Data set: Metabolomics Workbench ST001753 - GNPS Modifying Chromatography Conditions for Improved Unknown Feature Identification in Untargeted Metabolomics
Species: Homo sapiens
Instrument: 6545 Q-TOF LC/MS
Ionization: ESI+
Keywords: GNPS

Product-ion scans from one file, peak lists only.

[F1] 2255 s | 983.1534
983.149 (100), 893.239 (50), 893.051 (24), 892.831 (23), 976.484 (20), 899.850 (19), 888.843 (18), 976.818 (18), 915.599 (12), 917.888 (12), 958.067 (11), 971.126 (11), 971.490 (11), 901.231 (10), 966.139 (10), 976.771 (9), 909.412 (9), 864.574 (9), 977.146 (9), 957.378 (9), 976.161 (8), 655.823 (8), 973.429 (8), 970.809 (8), 893.848 (8), 935.172 (8), 958.370 (8), 909.011 (7), 978.011 (7), 918.602 (7), 947.645 (7), 888.638 (7), 971.826 (7), 889.448 (7), 893.646 (6), 972.134 (6)

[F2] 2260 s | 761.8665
761.866 (100), 655.824 (15), 213.083 (8), 312.149 (8), 750.084 (7), 758.344 (6), 682.261 (6), 674.021 (6), 757.639 (5), 617.572 (5), 739.100 (5), 499.751 (5), 740.623 (5), 750.698 (4), 745.674 (4), 759.704 (4), 100.110 (4), 748.201 (4), 175.118 (4), 753.322 (4), 434.195 (4), 550.178 (4), 73.082 (4), 693.766 (4), 743.376 (3), 101.067 (3), 86.058 (3), 719.343 (3), 739.347 (3), 254.153 (3), 755.385 (3), 754.991 (3), 184.070 (3), 749.524 (3), 313.150 (3), 256.173 (3)

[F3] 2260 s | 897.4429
897.431 (100), 894.235 (17), 893.635 (15), 894.447 (14), 884.451 (14), 895.036 (14), 820.108 (14), 892.884 (13), 721.878 (12), 801.956 (11), 853.820 (11), 893.217 (10), 72.080 (10), 889.343 (10), 235.114 (10), 893.827 (9), 318.132 (8), 893.427 (8), 844.951 (8), 890.815 (8), 843.246 (6), 230.112 (6), 851.525 (6), 809.057 (6), 677.296 (5), 894.043 (5), 720.865 (5), 70.063 (4), 815.225 (4), 411.209 (4), 656.311 (4), 323.963 (3), 890.222 (3), 871.904 (3), 161.135 (3), 837.127 (3)

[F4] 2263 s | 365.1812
339.066 (100), 167.065 (96), 148.073 (84), 251.110 (82), 159.079 (80), 207.110 (77), 189.102 (75), 146.056 (69), 191.983 (65), 165.095 (65), 216.096 (61), 208.104 (59), 59.990 (59), 335.107 (57), 190.081 (57), 282.119 (57), 185.132 (56), 205.095 (56), 159.039 (55), 123.038 (53), 79.052 (52), 221.109 (49), 206.102 (48), 189.084 (44), 228.782 (42), 123.080 (41), 127.062 (40), 310.129 (38), 181.124 (36), 328.847 (36), 307.149 (35), 84.063 (35), 288.027 (34), 309.083 (34), 260.125 (34), 297.123 (34)

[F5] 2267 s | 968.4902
968.495 (100), 895.425 (26), 895.678 (17), 962.488 (11), 895.169 (10), 560.246 (7), 862.420 (7), 862.179 (6), 964.692 (6), 852.384 (6), 855.165 (6), 741.370 (6), 120.079 (6), 896.427 (5), 797.065 (5), 964.427 (5), 963.707 (5), 941.312 (5), 963.487 (5), 964.392 (5), 602.351 (5), 895.927 (5), 942.093 (4), 956.453 (4), 862.092 (4), 962.815 (4), 954.296 (4), 962.962 (4), 215.109 (4), 922.022 (4), 464.181 (4), 854.895 (3), 958.438 (3), 892.821 (3), 874.759 (3), 560.311 (3)

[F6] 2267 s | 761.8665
761.868 (100), 655.331 (12), 419.234 (12), 736.612 (10), 113.088 (10), 597.785 (9), 655.824 (9), 756.062 (9), 313.159 (9), 721.376 (9), 606.287 (8), 754.052 (8), 712.689 (8), 755.347 (7), 214.114 (7), 545.148 (7), 144.064 (7), 755.729 (7), 754.301 (6), 187.070 (6), 370.238 (6), 646.310 (6), 576.894 (6), 384.168 (5), 104.056 (5), 247.089 (5), 83.086 (5), 719.318 (5), 753.333 (4), 746.606 (4), 654.933 (4), 230.086 (4), 649.105 (3), 474.201 (3), 529.218 (3), 403.168 (3)

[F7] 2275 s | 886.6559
660.992 (100), 789.895 (86), 464.178 (84), 843.949 (82), 843.574 (67), 642.289 (55), 881.895 (52), 735.683 (48), 403.911 (47), 776.392 (45), 776.118 (40), 851.246 (40), 263.135 (38), 875.747 (36), 807.604 (36), 868.751 (31), 846.400 (31), 711.176 (31), 758.977 (28), 736.001 (27), 749.002 (26), 755.319 (24), 847.419 (21), 672.864 (21), 550.724 (21), 766.189 (20), 875.332 (19), 659.580 (19), 772.373 (18), 859.060 (16), 791.152 (16), 878.246 (14), 737.077 (11), 789.985 (8), 882.177 (8), 711.212 (8)

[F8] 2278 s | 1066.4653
1066.460 (100), 976.009 (6), 1029.434 (5), 952.892 (5), 274.091 (5), 952.920 (5), 880.250 (5), 1015.798 (3), 954.706 (3), 647.243 (3), 1001.879 (3), 943.872 (3), 630.232 (3), 1048.950 (3), 393.144 (3), 70.064 (3), 120.082 (3), 1063.025 (2), 866.364 (2), 307.107 (2), 847.340 (2), 612.232 (2), 967.694 (2), 228.131 (2), 910.365 (2), 973.406 (2), 991.924 (1), 881.381 (1), 953.404 (1), 944.038 (1), 977.943 (1), 970.012 (1), 487.176 (1), 395.179 (1), 1020.728 (1), 881.670 (1)

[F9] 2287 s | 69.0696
40.988 (100), 42.349 (56), 41.182 (16)

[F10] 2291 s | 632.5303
632.529 (100), 70.065 (89), 615.240 (84), 226.154 (81), 301.113 (78), 129.102 (77), 299.099 (76), 110.070 (61), 84.079 (51), 242.150 (44), 299.134 (43), 566.784 (42), 155.081 (41), 169.096 (41), 186.124 (41), 558.293 (37), 615.285 (37), 315.131 (36), 593.292 (35), 611.710 (34), 327.134 (34), 625.906 (33), 86.096 (33), 510.736 (32), 589.905 (31), 408.246 (31), 586.302 (31), 462.272 (28), 478.191 (28), 480.715 (28), 622.515 (28), 214.111 (28), 136.074 (27), 175.118 (26), 555.323 (26), 120.080 (24)

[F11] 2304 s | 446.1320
299.138 (100), 148.003 (58), 300.148 (15), 120.080 (15), 386.862 (14), 171.082 (13), 408.669 (13), 138.060 (10), 304.032 (10), 411.191 (9), 384.132 (9), 339.091 (9), 299.081 (9), 413.811 (9), 172.085 (9), 219.132 (8), 395.832 (8), 350.222 (8), 367.798 (7), 230.889 (7), 371.146 (7), 411.124 (6), 252.069 (6), 243.046 (6), 176.113 (6), 239.137 (6), 375.207 (5), 325.030 (5), 368.094 (5), 110.066 (5), 169.082 (5), 143.068 (5), 351.098 (5), 371.988 (5), 369.722 (4), 277.132 (4)

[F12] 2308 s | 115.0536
69.934 (100), 72.937 (69), 73.930 (55), 115.052 (55), 70.942 (47), 57.935 (45), 89.037 (24), 86.937 (13), 43.019 (12), 86.951 (12), 56.941 (7), 51.940 (7), 58.943 (7), 82.943 (6), 65.940 (5), 55.935 (5), 70.977 (5), 41.038 (4), 63.024 (4), 77.040 (4), 45.031 (3), 81.960 (2), 85.940 (2), 53.937 (2), 69.973 (1), 58.959 (1)
